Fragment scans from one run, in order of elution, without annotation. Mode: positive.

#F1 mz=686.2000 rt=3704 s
strong (>30%): 149.0444 221.0836 225.0424 341.0164 343.0150 355.0687 357.0666 359.0274 360.0280 361.0247

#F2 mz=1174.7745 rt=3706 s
strong (>30%): 1013.0490
weak (<5%): 1012.0599

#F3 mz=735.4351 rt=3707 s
strong (>30%): 184.1193 322.1208 593.7959 717.9496 718.5874
medium (5-30%): 185.0214 592.7897 594.8596 637.8196 716.8585

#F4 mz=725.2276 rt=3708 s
strong (>30%): 364.4161 390.4496 669.7745 681.8243 706.9073 707.8191
medium (5-30%): 577.7201 608.9521 661.9183 682.8484

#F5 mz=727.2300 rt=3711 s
strong (>30%): 363.4072 364.4052 390.3859 708.8153
medium (5-30%): 365.4016 391.4352 475.5613 596.9755 683.7084 709.7987

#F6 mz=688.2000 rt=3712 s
strong (>30%): 430.3239 431.3062 432.2908 433.3058
medium (5-30%): 343.2020 357.2891 358.2696 359.2777 429.2783 669.9464

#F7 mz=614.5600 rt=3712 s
strong (>30%): 579.7556 595.8583 596.7863 597.6964
medium (5-30%): 264.3208 339.3641 340.4211 341.4138 427.6609 469.6739

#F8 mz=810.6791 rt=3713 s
strong (>30%): 146.9811 184.0726 627.5874 751.5820
medium (5-30%): 207.9977 264.2679 605.5441 626.5783
weak (<5%): 151.9666 575.6129

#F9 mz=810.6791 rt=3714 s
strong (>30%): 751.8066 792.8744
medium (5-30%): 630.8169 648.9201 669.9467
weak (<5%): 184.1817 627.7671 750.8555 752.7877 793.9547

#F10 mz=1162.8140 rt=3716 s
strong (>30%): 548.5682 560.6537 658.8207 675.0225 675.7697 677.0054 1001.1500 1145.2312
medium (5-30%): 559.5381 957.8492

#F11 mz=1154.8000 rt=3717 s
strong (>30%): 554.5255 648.7675 1137.1881
medium (5-30%): 636.6000 807.3369 919.9663 991.0870 1053.0903 1076.5852 1138.3846

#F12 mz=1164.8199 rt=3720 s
strong (>30%): 446.4867 508.5433 515.5905 579.6217 604.7867 669.7612 678.6532 840.0815 1087.6605 1146.2723

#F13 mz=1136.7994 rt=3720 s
strong (>30%): 630.9652 631.8022 632.8456 648.8669 649.9730 650.8254 975.1278
medium (5-30%): 619.9604 811.9983 1136.7998

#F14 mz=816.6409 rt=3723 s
strong (>30%): 184.1851
medium (5-30%): 185.1671 632.7891 799.8517
weak (<5%): 186.0855 631.8311 633.4225 655.0499 655.8912

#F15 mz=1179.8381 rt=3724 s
strong (>30%): 620.6716 622.6124 806.7615 843.0973 913.8918 1019.0894 1051.0658 1099.7388 1107.3685 1163.3325

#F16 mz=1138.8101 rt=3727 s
strong (>30%): 500.4933 528.4883 564.5370 632.8279 634.8441 915.7101 940.0400 976.9462 1046.4373 1121.2617

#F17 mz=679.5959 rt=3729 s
strong (>30%): 566.3459 567.3491
medium (5-30%): 184.0732 440.2026 510.2846 511.2902 565.3354 619.6549 622.4146 623.4126

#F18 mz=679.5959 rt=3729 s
strong (>30%): 623.6048
medium (5-30%): 567.5376 619.8441 622.6208 660.9962 661.8598 662.8267
weak (<5%): 566.6547 621.7471 644.9344

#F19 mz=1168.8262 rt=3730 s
strong (>30%): 682.9262 1006.9086 1087.9496 1088.6572 1150.6354 1151.4026
medium (5-30%): 542.7141 664.9177 987.0774 1089.3850

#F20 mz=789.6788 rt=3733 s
strong (>30%): 184.1794 605.8060
medium (5-30%): 185.1786 772.9431
weak (<5%): 604.9738 606.7957 772.0532

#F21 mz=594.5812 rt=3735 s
strong (>30%): 576.7786
medium (5-30%): 577.7390
weak (<5%): 558.8000

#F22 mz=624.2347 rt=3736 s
strong (>30%): 149.0444 221.0836 225.0423 239.0941 299.0608
medium (5-30%): 167.0550 227.0214 281.0503 295.1021 355.0689

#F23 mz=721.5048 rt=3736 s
strong (>30%): 184.1055
medium (5-30%): 185.1616 579.7759 580.7480 675.9088 685.9044 686.9619 702.8463 703.8936 704.9023

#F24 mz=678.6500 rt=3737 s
strong (>30%): 566.3458 622.4081
medium (5-30%): 510.2837 565.3417 621.4025
weak (<5%): 184.0706 305.7131 439.2006 440.2030 496.2780

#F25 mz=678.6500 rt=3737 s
strong (>30%): 622.6573
medium (5-30%): 566.5889 621.8647 623.3862
weak (<5%): 565.7337 602.9014 620.8564 660.9812 661.8201

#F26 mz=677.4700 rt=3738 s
strong (>30%): 621.6502
medium (5-30%): 565.6044 622.4084
weak (<5%): 658.9382 659.9585

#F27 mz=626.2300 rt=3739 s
strong (>30%): 149.0443 221.0836 223.0797 225.0422 227.0381 239.0939
medium (5-30%): 167.0549 222.0841 226.0428 299.0610

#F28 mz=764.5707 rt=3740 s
strong (>30%): 184.0727 266.2832 294.3144
medium (5-30%): 102.1277 185.0764 186.0770 292.2993 491.3738
weak (<5%): 467.3696 575.5032

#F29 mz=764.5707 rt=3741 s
strong (>30%): 184.1508 491.5914 579.7555 746.9949
medium (5-30%): 185.1241 465.6594 575.7446 677.7323 721.8633 747.9630

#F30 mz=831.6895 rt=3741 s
strong (>30%): 184.1073 309.3486 646.8009 788.7994 813.9470
medium (5-30%): 312.3762 690.8230 771.9490 772.8938 801.8594

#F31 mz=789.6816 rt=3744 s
strong (>30%): 184.0841
medium (5-30%): 771.9307
weak (<5%): 604.8696 606.8998

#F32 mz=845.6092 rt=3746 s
strong (>30%): 184.0729
medium (5-30%): 185.0764 186.0774
weak (<5%): 124.9997 146.9812 187.0807 632.6372 661.6030 705.5704 787.5466

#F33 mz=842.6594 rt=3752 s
strong (>30%): 184.1273 658.7996
medium (5-30%): 185.0930
weak (<5%): 533.6530 579.6669 657.8353 784.0669 825.0851 826.0022

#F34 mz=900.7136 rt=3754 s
strong (>30%): 715.9078 842.9194 883.1061
medium (5-30%): 813.0239 814.0134 841.0632 841.8914 865.0723 882.3492 883.9673

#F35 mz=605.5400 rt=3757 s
strong (>30%): 530.7439 586.8243 587.8202
medium (5-30%): 135.0558 512.7004 531.7612 548.7805 549.8179 569.6375 588.7986

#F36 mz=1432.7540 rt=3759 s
strong (>30%): 886.0000 908.6501 1015.1649 1068.1583 1134.8083 1149.3276 1229.3298 1332.2216 1342.3723 1375.6000

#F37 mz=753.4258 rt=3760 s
strong (>30%): 390.4370 628.9487 629.8557 709.8693 710.7581 735.8613
medium (5-30%): 391.3742 697.7712 734.9351 736.8453

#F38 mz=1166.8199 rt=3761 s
strong (>30%): 582.5562 663.1597 681.0073 1081.6230 1149.1208 1150.3979
medium (5-30%): 629.0505 921.3676 988.9467 1133.3503

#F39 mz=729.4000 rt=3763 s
strong (>30%): 390.4325 391.4184 711.7847
medium (5-30%): 364.4175 710.9283 712.6390
weak (<5%): 292.3538 343.1365 588.8528 669.8326

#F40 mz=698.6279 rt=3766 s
strong (>30%): 439.4191 642.6779 663.8016 680.8281 681.7632
medium (5-30%): 312.3846 364.3802 589.7087 641.7722 679.8166

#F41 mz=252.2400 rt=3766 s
strong (>30%): 140.1738
medium (5-30%): 138.8717 152.1752 155.1949
weak (<5%): 81.0302 141.1647 155.9048 192.2072 196.0436 210.2632

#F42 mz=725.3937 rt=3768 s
strong (>30%): 340.1877 708.5239
medium (5-30%): 707.2584
weak (<5%): 263.3238 334.3801 341.0410 352.7452 603.6221 706.0812

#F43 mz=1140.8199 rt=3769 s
strong (>30%): 528.6542 556.5910 636.1343 654.8651 659.7052 900.8746 906.0109 910.3212 992.1498 1124.1688

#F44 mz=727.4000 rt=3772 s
strong (>30%): 710.6174
medium (5-30%): 340.1766 341.1169 342.1975 439.5331 440.5163 708.9330 709.5538
weak (<5%): 663.9623 667.7457

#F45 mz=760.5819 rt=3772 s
strong (>30%): 184.1164
medium (5-30%): 619.8314
weak (<5%): 478.3853 575.7537 742.2256 742.9336 743.8850

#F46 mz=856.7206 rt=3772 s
strong (>30%): 184.0729 673.6277 797.6190
medium (5-30%): 146.9821 309.2764 310.3095 672.6224 676.6648 825.5912 856.7094

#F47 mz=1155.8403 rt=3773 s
strong (>30%): 548.5820 1138.5845 1139.3367
medium (5-30%): 358.7783 501.5311 516.9334 527.5325 556.7762 775.0492 833.1252

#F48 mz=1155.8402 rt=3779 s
strong (>30%): 543.7258 771.0751 811.8291 995.1016 1010.5662 1017.3026 1074.3799 1077.1378 1137.9369 1138.6340

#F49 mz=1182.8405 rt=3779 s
strong (>30%): 698.0302 1165.3455
medium (5-30%): 453.8057 820.9495 840.9226 845.0446 875.0894 1043.4727 1114.2844 1154.9626

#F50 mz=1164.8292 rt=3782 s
strong (>30%): 660.9504 678.9359 1003.1388
medium (5-30%): 310.3832 578.6276 841.0796 925.1622 1002.0216 1105.0985 1147.1508

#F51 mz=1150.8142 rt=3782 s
strong (>30%): 549.6897 625.7944 646.8606 663.9453 664.9437 707.7648 810.7762 842.8350 852.6830 989.0576

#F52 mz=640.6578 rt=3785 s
strong (>30%): 296.3307 640.6603
medium (5-30%): 352.3929 440.4456 524.5390 538.5543 552.5703 566.5862 580.6016 622.5977

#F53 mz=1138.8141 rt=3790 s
strong (>30%): 510.5918 626.8638 873.6757 969.9851 977.1627 1030.7043 1070.1309 1096.3966 1105.2067 1121.2976

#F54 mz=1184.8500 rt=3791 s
strong (>30%): 1023.2448
medium (5-30%): 597.6545 598.4814 611.5590 698.7886 861.0834 865.0653 964.1744 1024.1200 1167.3870

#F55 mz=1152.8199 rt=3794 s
strong (>30%): 548.6416 549.5347 550.5629 1117.2411 1121.1725 1135.4531
medium (5-30%): 501.6920 576.6130 790.4866 816.8982

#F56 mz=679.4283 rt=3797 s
strong (>30%): 624.5638
medium (5-30%): 567.4685 568.4826 623.6735 661.8594 662.8101
weak (<5%): 512.4503 593.8130 625.5999 663.8069

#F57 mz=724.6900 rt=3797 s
strong (>30%): 666.8402 679.6222 681.6937 706.9106
medium (5-30%): 508.7108 605.7983 623.5605 680.5814 705.9817 707.8398

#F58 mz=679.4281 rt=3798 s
strong (>30%): 511.2421
medium (5-30%): 264.2685 282.2796 300.2897 455.1797 660.6601
weak (<5%): 170.1529 184.0729 310.3099 661.6758

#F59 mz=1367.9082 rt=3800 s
strong (>30%): 545.8594 704.2981 800.8733 819.7062 821.8005 822.6632 1307.9713 1315.4069 1351.5479 1354.5916

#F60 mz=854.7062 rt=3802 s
strong (>30%): 184.0729
medium (5-30%): 185.0767 671.6131 795.6074
weak (<5%): 124.9995 207.9976 212.9863 670.6008 713.6361 794.6067

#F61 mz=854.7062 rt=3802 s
strong (>30%): 795.8638
medium (5-30%): 184.1371 713.0013 713.9464 794.8729 836.8955
weak (<5%): 669.8096 767.8059 796.9928 837.8691

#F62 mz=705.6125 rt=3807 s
strong (>30%): 184.1751 686.9708 687.9260
medium (5-30%): 392.4623 393.4846 564.8267 579.6086 645.8431 649.7072 688.8694

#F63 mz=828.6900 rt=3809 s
strong (>30%): 184.1562 687.7487 810.9147
medium (5-30%): 185.1812 643.8453 769.9709
weak (<5%): 648.9823 685.6846 776.0208 811.9142

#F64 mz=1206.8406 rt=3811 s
strong (>30%): 1044.2795 1045.2040 1189.3635
medium (5-30%): 603.6632 604.8376 924.1544 1043.2114 1046.4509 1188.4266 1198.3335

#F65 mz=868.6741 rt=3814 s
strong (>30%): 184.0980 683.8257
medium (5-30%): 184.8603 661.8593 771.0048 781.8248 808.9468 809.9283 850.9586
weak (<5%): 683.1804

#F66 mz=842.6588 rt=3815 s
strong (>30%): 184.1376 658.7958
medium (5-30%): 185.0815 657.8538 785.8542 825.9604
weak (<5%): 186.1731 745.8606 783.9915 785.0547

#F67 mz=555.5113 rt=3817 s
strong (>30%): 201.2023
medium (5-30%): 173.0997 202.1396 520.8036 536.9700 537.7737 538.7521
weak (<5%): 173.8230 217.2391 495.1067

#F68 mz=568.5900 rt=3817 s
strong (>30%): 268.2714 282.2789 300.2894 312.3258
medium (5-30%): 267.2679 270.2787 296.3306 300.3235 550.5446
weak (<5%): 269.2745

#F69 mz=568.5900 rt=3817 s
strong (>30%): 313.2320 550.8180
medium (5-30%): 532.7563 549.8492 551.7949
weak (<5%): 283.2683

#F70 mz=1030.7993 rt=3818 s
strong (>30%): 428.4402 625.8174 723.7371 1013.1547
medium (5-30%): 578.8325 579.7701 749.7500 985.1462 1012.3030 1014.0712

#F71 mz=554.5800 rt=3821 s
strong (>30%): 201.1268
medium (5-30%): 173.0953 219.1368 270.2782 296.3308 297.3346 535.5975 554.5818
weak (<5%): 298.3125 311.2950

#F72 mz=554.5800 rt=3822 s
strong (>30%): 173.1664 201.2403 519.7424 536.8970 537.7370
medium (5-30%): 243.2875 479.5681 501.7704 535.7959 538.3660

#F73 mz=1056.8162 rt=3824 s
strong (>30%): 604.7482 605.7778 749.7385 881.9102 895.9146 910.0254 1039.2465
medium (5-30%): 470.4265 496.5912 1038.5167

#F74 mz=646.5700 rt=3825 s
strong (>30%): 628.8079
medium (5-30%): 616.8098 629.7368
weak (<5%): 298.3479 586.4883 587.8848 588.7988 600.9522 614.7670 627.8945

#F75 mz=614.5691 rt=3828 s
strong (>30%): 497.5477
medium (5-30%): 118.1222 292.2989 496.5444 551.5964
weak (<5%): 341.3029 370.3685 371.3694 399.4052 483.5364

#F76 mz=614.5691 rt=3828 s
strong (>30%): 496.7685 497.7562 551.8511 579.7900
medium (5-30%): 498.4552 550.8922 595.8195 597.0734 597.7605
weak (<5%): 483.8083

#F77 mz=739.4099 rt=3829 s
strong (>30%): 340.2269 722.4023
medium (5-30%): 614.8982 615.9302 618.8514 619.7667 640.9091 683.9646 721.1515 723.2321

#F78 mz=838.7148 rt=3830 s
strong (>30%): 655.6181 779.6104
medium (5-30%): 146.9814 184.0728 654.6131
weak (<5%): 207.9975 615.6260 633.6359 778.6038

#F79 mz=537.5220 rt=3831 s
strong (>30%): 281.3314 520.0570
medium (5-30%): 141.1470 155.1954 239.2782 282.3141 504.2692 508.7853 509.7460 518.8690

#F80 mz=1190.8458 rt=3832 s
strong (>30%): 604.5715 704.8828 1173.3191
medium (5-30%): 686.9067 702.9561 726.6202 866.9882 1089.5356 1159.3330 1172.5598

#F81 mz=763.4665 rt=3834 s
strong (>30%): 184.1263 283.2320 322.1645 506.3079 507.3309 508.3524 578.7983 745.1709 746.2023 746.8114

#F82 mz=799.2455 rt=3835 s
strong (>30%): 184.1372 658.8964 659.8381 781.9872
medium (5-30%): 184.9611 740.8608 741.9736 783.0347
weak (<5%): 560.6273 618.0789

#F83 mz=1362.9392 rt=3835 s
strong (>30%): 378.8711 720.6592 819.9427 959.2448 983.8710 1000.0654 1050.0785 1196.1586 1299.7719 1345.5060

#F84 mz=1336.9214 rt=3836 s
strong (>30%): 1247.8881 1319.1074
medium (5-30%): 335.3991 460.7216 751.7222 842.3643 1176.5496 1247.0828 1254.5144 1305.5470

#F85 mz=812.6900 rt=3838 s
strong (>30%): 794.9465
medium (5-30%): 184.1547 392.4487 423.6911 545.5529 605.8794 627.9210 632.9436 650.8719 671.9124

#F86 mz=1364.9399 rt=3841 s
strong (>30%): 711.8834 736.9049 1124.9052 1172.3436 1304.3523 1319.5924 1347.6820
medium (5-30%): 335.0341 921.9429 1199.1239

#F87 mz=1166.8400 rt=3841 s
strong (>30%): 444.8013 520.6077 604.7705 842.1095 855.2526 1045.3983 1107.4077 1148.5509 1149.6890 1157.9019

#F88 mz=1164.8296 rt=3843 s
strong (>30%): 548.4309 562.6195 663.8215 678.1567 707.0460 825.8552 996.3379 1133.3888 1147.1647 1158.8301

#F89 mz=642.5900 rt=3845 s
strong (>30%): 607.6932 623.8984 624.8139 625.7872
medium (5-30%): 342.4221 383.4337 456.7357 468.7356 469.6989 497.7445

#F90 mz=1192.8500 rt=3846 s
strong (>30%): 910.9696 1175.5371
medium (5-30%): 606.6415 643.6083 800.8839 826.1207 1103.3726 1146.8147 1149.1010 1174.2577

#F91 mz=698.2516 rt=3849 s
strong (>30%): 149.0444 221.0837 225.0423 239.0942 295.1022 299.0609
medium (5-30%): 167.0550 281.0503 355.0687 369.1207

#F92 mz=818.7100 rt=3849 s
strong (>30%): 184.0729
medium (5-30%): 185.0765 186.0772
weak (<5%): 124.9995 184.0474 187.0808

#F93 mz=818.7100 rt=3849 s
strong (>30%): 184.1267 185.1152 186.1466 633.7950 800.9705
medium (5-30%): 800.3506
weak (<5%): 187.1899 631.8416 759.8569 801.9407

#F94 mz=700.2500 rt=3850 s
strong (>30%): 149.0444 221.0836 223.0799 225.0423 239.0942 295.1023 297.0998 299.0608 371.1193
medium (5-30%): 222.0842

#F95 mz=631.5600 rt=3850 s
strong (>30%): 264.2684 265.2717
medium (5-30%): 95.0855 252.2682 253.2718 282.2789 283.2822 613.6115 631.5602
weak (<5%): 109.1011

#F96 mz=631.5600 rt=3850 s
strong (>30%): 612.8354 613.7750
medium (5-30%): 600.8126 601.8303
weak (<5%): 247.3069 408.4960 409.4808 557.7310 614.5226

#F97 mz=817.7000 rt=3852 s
strong (>30%): 184.1505 799.9027
medium (5-30%): 185.1834 186.1457 632.8690
weak (<5%): 631.8831

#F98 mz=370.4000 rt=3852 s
strong (>30%): 295.1833 314.3035 329.1649 353.3501
medium (5-30%): 109.1122 161.1845 180.2248 281.1884 301.1025 311.2829

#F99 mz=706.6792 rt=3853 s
strong (>30%): 184.0728
medium (5-30%): 185.0764
weak (<5%): 109.1013 124.9996 128.9389 168.0609 247.7526 352.3934 410.8694 492.0616

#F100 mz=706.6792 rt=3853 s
strong (>30%): 184.1353 649.8851 688.9578 689.9237
medium (5-30%): 185.1525 580.7548 581.6810 631.8781 651.5298 690.8440

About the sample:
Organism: Homo sapiens
Mass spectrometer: LTQ Orbitrap Velos
Sample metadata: time: 12 h; material: primary human airway epithelial cells; treatment: icMERS-CoV infection; method: lipidomics LC-MS/MS positive mode, HSS T3 column, LTQ Orbitrap Velos
Study: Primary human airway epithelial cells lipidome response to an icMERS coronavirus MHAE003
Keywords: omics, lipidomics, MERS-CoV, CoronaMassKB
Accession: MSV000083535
